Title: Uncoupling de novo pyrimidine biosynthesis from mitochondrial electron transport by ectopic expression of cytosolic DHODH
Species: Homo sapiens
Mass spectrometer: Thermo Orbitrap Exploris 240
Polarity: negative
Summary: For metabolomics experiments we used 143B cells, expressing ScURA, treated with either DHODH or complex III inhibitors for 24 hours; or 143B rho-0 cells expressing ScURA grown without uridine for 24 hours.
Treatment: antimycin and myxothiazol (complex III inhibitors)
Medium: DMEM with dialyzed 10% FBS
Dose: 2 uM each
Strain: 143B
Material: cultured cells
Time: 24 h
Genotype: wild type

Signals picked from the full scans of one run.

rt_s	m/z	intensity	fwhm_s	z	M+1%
170	522.220	4.2e5	13	-	-
170	481.178	4.1e5	14	-	-
170	281.160	1.6e5	8	-	-
171	544.202	2.0e5	19	-	-
171	670.284	1.8e5	16	-	-
171	143.108	1.8e5	17	-	-
172	460.199	4.2e5	14	-	-
172	325.184	2.1e5	13	-	-
175	451.172	1.8e5	7	-	-
175	178.903	1.2e5	12	-	-
176	157.087	2.0e5	21	-	-
177	259.120	1.0e6	22	1	20
177	115.004	2.1e5	20	-	-
177	166.994	1.9e5	7	-	-
178	74.025	1.8e5	10	-	-
179	318.029	3.3e5	6	-	-
180	219.110	1.5e5	7	-	-
180	134.047	1.3e5	8	-	-
181	570.213	1.6e5	7	-	-
182	60.009	2.0e5	16	-	-
183	199.000	2.4e5	7	-	-
183	130.051	1.9e5	20	-	-
184	257.240	2.2e5	28	-	-
185	60.987	5.9e5	7	-	-
185	203.104	2.4e5	12	-	-
185	61.002	2.4e5	5	-	-
186	228.127	9.9e5	20	1	19
186	190.072	4.3e5	24	-	-
187	226.863	5.0e5	23	-	-
187	229.135	3.4e5	8	-	-
187	167.058	1.6e5	36	-	-
188	165.041	1.9e5	22	-	-
189	164.072	1.3e6	11	-	-
189	128.035	1.3e6	7	-	-
189	373.083	3.1e5	19	-	-
189	61.007	2.3e5	12	-	-
190	308.116	4.9e5	22	-	-
190	178.903	1.7e5	9	-	-
190	216.088	1.3e5	9	-	-
191	169.098	2.2e5	7	-	-
192	143.108	1.6e5	16	-	-
193	101.024	2.8e5	19	-	-
193	206.047	2.8e5	23	-	-
193	281.160	1.5e5	7	-	-
194	187.042	6.3e5	6	-	-
194	128.997	2.4e5	11	-	-
194	166.994	1.7e5	13	-	-
194	89.043	1.5e5	15	-	-
196	181.051	1.2e6	19	-	-
196	100.986	2.8e5	21	-	-
196	185.155	2.6e5	7	-	-
196	293.176	2.0e5	17	-	-
197	91.029	5.4e5	29	-	-
197	241.217	2.1e5	13	-	-
197	98.967	1.9e5	22	-	-
197	502.126	1.4e5	8	-	-
199	169.098	2.5e5	24	-	-
199	641.090	1.5e5	12	-	-
200	226.863	5.7e5	29	-	-
200	115.004	2.5e5	13	-	-
201	297.243	2.0e5	42	-	-
203	255.237	2.1e5	17	-	-
204	190.010	2.9e5	21	-	-
204	347.145	1.9e5	11	-	-
205	101.061	1.7e6	74	-	-
205	325.184	1.6e5	16	-	-
206	60.009	2.2e5	9	-	-
209	60.986	6.4e5	7	-	-
209	337.078	2.8e5	10	-	-
209	213.186	1.1e5	7	-	-
210	301.042	2.3e5	18	-	-
210	199.038	1.6e5	7	-	-
211	89.026	6.4e5	6	-	-
211	204.064	2.8e5	12	-	-
212	71.014	2.5e5	32	-	-
212	293.176	1.7e5	11	-	-
213	241.217	2.2e5	6	-	-
214	466.120	2.9e5	9	-	-
214	235.072	2.9e5	19	-	-
214	317.079	2.5e5	17	-	-
214	502.157	1.9e5	6	-	-
215	315.096	6.3e5	9	-	-
215	187.042	6.1e5	5	-	-
215	351.132	2.6e5	9	-	-
215	281.099	1.7e5	10	-	-
216	147.045	9.5e5	13	1	16
216	60.986	5.5e5	9	-	-
216	257.240	1.8e5	4	-	-
216	89.043	1.7e5	11	-	-
216	102.064	1.6e5	6	-	-
216	115.004	1.4e5	8	-	-
217	135.066	3.2e5	11	-	-
217	269.249	1.4e5	14	-	-
217	131.071	1.4e5	8	-	-
218	154.087	1.1e5	7	-	-
219	60.009	2.4e5	31	-	-
220	89.026	2.1e5	6	-	-
220	299.026	1.9e5	7	-	-
221	490.147	1.9e5	9	-	-
222	130.087	1.4e6	6	-	-
222	199.000	1.9e5	19	-	-
222	215.129	1.1e5	8	-	-
223	60.999	8.3e5	4	-	-
223	226.864	4.3e5	7	-	-
223	74.025	1.3e5	9	-	-
224	146.966	1.6e6	16	-	-
224	98.967	1.9e5	10	-	-
224	143.108	1.7e5	9	-	-
225	60.987	6.2e5	5	-	-
225	91.040	3.4e5	19	-	-
225	237.134	1.8e5	27	-	-
225	96.009	1.4e5	9	-	-
225	128.037	2.7e5	8	-	-
225	280.079	1.9e5	15	-	-
227	87.045	2.5e5	18	-	-
227	241.217	2.1e5	17	-	-
228	213.013	9.4e5	28	-	-
229	273.076	3.6e5	14	-	-
232	364.037	3.2e5	20	-	-
232	165.041	2.6e5	29	-	-
232	60.980	1.9e5	13	-	-
234	60.999	7.0e5	5	-	-
234	128.032	2.1e5	7	-	-
234	257.240	1.8e5	15	-	-
235	247.994	2.7e5	26	-	-
235	61.999	2.1e5	15	-	-
235	102.056	1.4e5	12	-	-
235	199.134	1.3e5	7	-	-
236	297.244	1.7e5	15	-	-
236	340.126	1.4e5	6	-	-
237	226.862	5.3e5	44	-	-
237	446.058	1.2e5	6	-	-
238	430.084	9.8e5	35	-	-
238	280.063	4.0e5	33	-	-
238	205.160	2.2e5	45	-	-
239	295.034	2.4e5	44	-	-
239	130.089	1.8e5	9	-	-
239	165.041	1.9e5	20	-	-
239	178.903	1.4e5	10	-	-
240	60.991	7.5e5	14	-	-
240	368.107	2.2e5	29	-	-
242	255.237	2.2e5	9	-	-
242	157.087	2.1e5	22	-	-
243	339.122	1.1e6	45	-	-
243	115.076	1.6e5	19	-	-
243	90.028	1.5e5	7	-	-
243	153.172	1.1e5	6	-	-
245	199.000	1.7e5	21	-	-
246	293.176	2.6e5	58	-	-
246	129.032	2.5e5	34	-	-
246	89.043	1.2e5	8	-	-
247	340.126	1.8e5	26	-	-
249	227.961	1.1e6	4	-	-
249	238.128	1.6e5	26	-	-
250	217.083	2.1e6	47	-	-
250	205.160	2.1e5	11	-	-
250	121.030	1.7e5	7	-	-
250	143.071	1.6e5	10	-	-
251	490.147	4.3e5	37	-	-
252	208.029	7.5e5	27	-	-
252	187.072	4.0e5	8	-	-
252	129.019	2.0e5	6	-	-
252	257.240	2.0e5	23	-	-
252	98.967	1.7e5	14	-	-
253	257.078	7.5e5	23	-	-
253	581.109	3.4e5	27	-	-
254	61.000	8.1e5	7	-	-
256	146.046	8.0e5	47	-	-
256	301.042	3.6e5	20	-	-
256	218.086	3.3e5	32	-	-
256	302.001	2.6e5	17	-	-
256	431.087	2.1e5	30	-	-
258	446.058	1.6e5	15	-	-
259	641.172	2.5e5	23	-	-
259	235.121	2.0e5	19	-	-
260	71.014	3.1e5	19	-	-
260	237.134	1.5e5	10	-	-
261	184.961	1.6e5	6	-	-
261	281.249	1.4e5	6	-	-
261	269.249	1.3e5	6	-	-
262	61.004	2.2e5	18	-	-
264	115.004	6.5e5	12	-	-
265	150.017	3.8e5	40	-	-
265	317.079	2.2e5	43	-	-
265	325.184	2.2e5	21	-	-
267	227.961	5.2e5	5	-	-
269	184.961	2.8e5	6	-	-
269	190.010	2.6e5	26	-	-
269	173.082	9.8e4	9	-	-
270	150.017	4.2e5	6	-	-
270	128.997	2.1e5	79	-	-
270	238.128	2.0e5	19	-	-
270	146.966	1.4e5	11	-	-
272	124.991	1.5e5	9	-	-
273	100.986	2.5e5	7	-	-
274	60.009	2.1e5	9	-	-
274	205.160	1.9e5	18	-	-
274	299.068	1.9e5	16	-	-
275	257.240	2.4e5	19	-	-
276	185.118	2.5e5	19	-	-
276	256.094	1.9e5	20	-	-
277	235.121	2.2e5	15	-	-
278	308.050	4.0e5	12	-	-
278	199.134	1.4e5	12	-	-
279	76.970	1.1e5	8	-	-
280	60.986	5.1e5	10	-	-
280	188.036	2.2e5	23	-	-
280	165.041	1.8e5	28	-	-
280	121.030	1.6e5	10	-	-
282	242.003	5.6e5	20	-	-
282	319.077	2.1e5	6	-	-
285	325.185	2.4e5	33	-	-
285	328.059	2.3e5	18	-	-
285	241.217	1.9e5	28	-	-
286	159.030	1.9e5	20	-	-
286	60.009	1.9e5	7	-	-
286	100.986	1.6e5	7	-	-
287	98.967	1.3e5	5	-	-
288	199.000	2.3e5	9	-	-
288	102.056	1.8e5	14	-	-
288	167.035	1.8e5	7	-	-
288	641.090	1.5e5	7	-	-
288	143.108	1.4e5	15	-	-
289	368.113	6.9e5	36	-	-
289	114.020	2.2e5	17	-	-
289	359.022	1.9e5	11	-	-
289	297.244	1.8e5	16	-	-
290	179.007	6.9e5	53	-	-
290	84.009	3.2e5	15	-	-
292	226.862	5.0e5	13	-	-
292	158.023	2.4e5	10	-	-
292	80.965	4.9e5	66	-	-
292	369.116	2.0e5	8	-	-
292	96.009	1.6e5	9	-	-
292	157.087	1.5e5	11	-	-
293	71.014	2.0e5	12	-	-
293	316.056	1.2e5	11	-	-
294	117.019	4.0e5	5	-	-
294	517.055	3.5e5	20	-	-
294	85.030	2.5e5	91	-	-
295	60.999	5.9e5	6	-	-
296	269.249	1.6e5	12	-	-
299	60.009	1.9e5	15	-	-
300	256.951	1.4e6	4	-	-
300	171.066	5.7e5	27	-	-
301	405.079	2.1e5	15	-	-
301	185.155	1.9e5	7	-	-
301	74.025	1.5e5	13	-	-
302	204.086	9.8e5	20	-	-
303	101.061	1.7e6	123	-	-
303	60.986	8.7e5	4	-	-
303	165.041	2.1e5	7	-	-
303	563.112	1.9e5	10	-	-
303	162.982	1.5e5	7	-	-
304	407.172	3.4e5	10	-	-
304	102.056	1.5e5	7	-	-
305	225.065	7.3e5	17	-	-
305	383.097	6.7e5	20	-	-
305	89.043	1.7e5	11	-	-
305	61.012	1.6e5	13	-	-
306	414.170	5.4e5	10	-	-
306	114.039	2.2e5	45	-	-
306	226.863	5.0e5	44	-	-
307	115.004	2.7e5	28	-	-
307	158.023	1.7e5	7	-	-
307	169.098	1.6e5	16	-	-
308	429.154	5.3e5	14	-	-
308	185.118	2.4e5	13	-	-
308	203.086	1.7e5	5	-	-
308	199.000	1.7e5	15	-	-
312	265.057	2.3e5	25	-	-
312	283.259	1.7e5	17	-	-
313	226.864	4.1e5	9	-	-
313	163.062	3.5e5	23	-	-
313	237.134	1.7e5	14	-	-
313	205.160	1.5e5	7	-	-
313	165.041	1.4e5	9	-	-
314	241.217	2.2e5	15	-	-
314	143.108	1.9e5	9	-	-
316	61.000	6.3e5	4	-	-
316	73.030	5.7e5	128	-	-
316	187.098	1.5e5	9	-	-
317	378.115	4.8e5	24	-	-
319	159.030	2.2e5	20	-	-
319	166.994	1.6e5	7	-	-
319	100.986	1.6e5	8	-	-
319	96.009	1.4e5	10	-	-
321	359.021	2.0e5	8	-	-
322	330.991	3.1e5	20	-	-
322	71.014	1.9e5	26	-	-
322	74.025	1.4e5	7	-	-
323	219.000	3.7e5	19	-	-
323	281.249	1.9e5	21	-	-
323	98.967	1.4e5	9	-	-
324	100.040	1.7e5	7	-	-
326	89.043	1.6e5	6	-	-
326	325.184	1.5e5	7	-	-
327	239.140	3.4e5	34	-	-
327	166.994	1.7e5	11	-	-
327	61.010	1.5e5	9	-	-
328	60.999	7.2e5	6	-	-
328	143.108	1.5e5	6	-	-
328	199.134	1.5e5	16	-	-
329	199.000	1.9e5	18	-	-
329	157.087	1.9e5	11	-	-
329	115.076	1.8e5	46	-	-
332	286.054	2.2e5	18	-	-
332	167.058	1.6e5	11	-	-
333	86.025	1.1e5	7	-	-
334	60.986	6.1e5	5	-	-
334	102.056	1.8e5	41	-	-
334	311.169	1.3e5	10	-	-
335	206.047	3.1e5	26	-	-
335	100.986	2.5e5	24	-	-
335	235.121	1.7e5	19	-	-
335	89.043	1.6e5	5	-	-
336	573.115	2.5e5	20	-	-
337	76.970	1.8e5	12	-	-
338	135.030	6.5e5	12	-	-
338	60.009	2.3e5	46	-	-
340	124.122	1.1e6	18	-	-
340	172.958	2.2e5	9	-	-
340	162.982	1.3e5	6	-	-
341	143.108	1.4e5	19	-	-
342	226.864	4.2e5	6	-	-
342	168.050	1.3e5	9	-	-
342	102.064	9.8e4	13	-	-
346	60.999	6.3e5	6	-	-
346	89.043	1.8e5	6	-	-
346	61.008	1.7e5	45	-	-
346	60.975	1.5e5	19	-	-
346	94.981	1.4e6	103	-	-
346	283.259	1.8e5	9	-	-
347	157.025	2.1e6	22	-	-
348	146.025	1.4e5	12	-	-
349	61.000	5.6e5	14	-	-
349	281.249	2.5e5	16	-	-
349	61.006	2.4e5	26	-	-
349	142.917	2.3e5	23	-	-
349	237.134	1.5e5	12	-	-
349	302.007	1.4e5	10	-	-
350	241.217	1.8e5	34	-	-
350	115.059	1.6e5	12	-	-
350	115.076	1.4e5	18	-	-
350	281.161	1.4e5	21	-	-
351	60.991	6.9e5	6	-	-
352	61.004	1.9e5	19	-	-
353	205.160	2.2e5	24	-	-
353	76.970	1.3e5	20	-	-
354	114.056	2.1e6	17	-	-
354	140.919	2.2e5	19	-	-
354	165.894	1.6e5	11	-	-
354	361.974	1.2e5	27	-	-
354	74.025	1.2e5	6	-	-
355	304.016	2.3e5	33	-	-
355	252.884	2.1e5	10	-	-
355	255.237	1.9e5	8	-	-
355	115.004	1.6e5	20	-	-
355	113.024	1.3e5	13	-	-
358	281.078	1.1e6	18	-	-
358	152.884	1.2e5	6	-	-
358	363.971	1.5e5	12	-	-
359	60.990	4.5e5	5	-	-
359	187.038	2.2e5	12	-	-
359	206.067	2.0e5	19	-	-
359	306.013	1.9e5	10	-	-
359	163.896	1.4e5	8	-	-
360	180.067	1.6e6	6	-	-
360	60.986	5.8e5	12	-	-
360	192.034	3.8e5	23	-	-
360	87.045	1.6e5	30	-	-
360	166.994	1.6e5	22	-	-
360	372.117	1.3e5	8	-	-
360	114.020	1.3e5	7	-	-
361	182.825	2.5e5	12	-	-
362	180.827	1.5e5	9	-	-
362	329.172	1.2e5	6	-	-
362	199.098	1.1e5	8	-	-
363	80.917	1.6e6	26	-	-
363	237.124	1.3e6	31	1	18
363	256.059	6.2e5	14	-	-
363	293.176	2.9e5	31	-	-
363	286.912	2.7e5	26	-	-
363	170.997	1.8e5	10	-	-
363	74.025	1.5e5	8	-	-
363	242.103	1.5e5	7	-	-
363	269.249	1.4e5	11	-	-
364	61.000	5.2e5	7	-	-
364	329.152	1.6e5	15	-	-
365	164.839	2.9e5	7	-	-
365	290.007	2.5e5	24	-	-
365	273.101	2.5e5	20	-	-
365	60.009	2.3e5	19	-	-
365	330.166	2.0e5	19	-	-
365	451.109	1.7e5	12	-	-
365	232.094	1.1e5	6	-	-
366	106.041	4.0e5	12	-	-
366	210.932	2.8e5	13	-	-
366	71.014	1.2e5	8	-	-
366	131.071	1.1e5	6	-	-
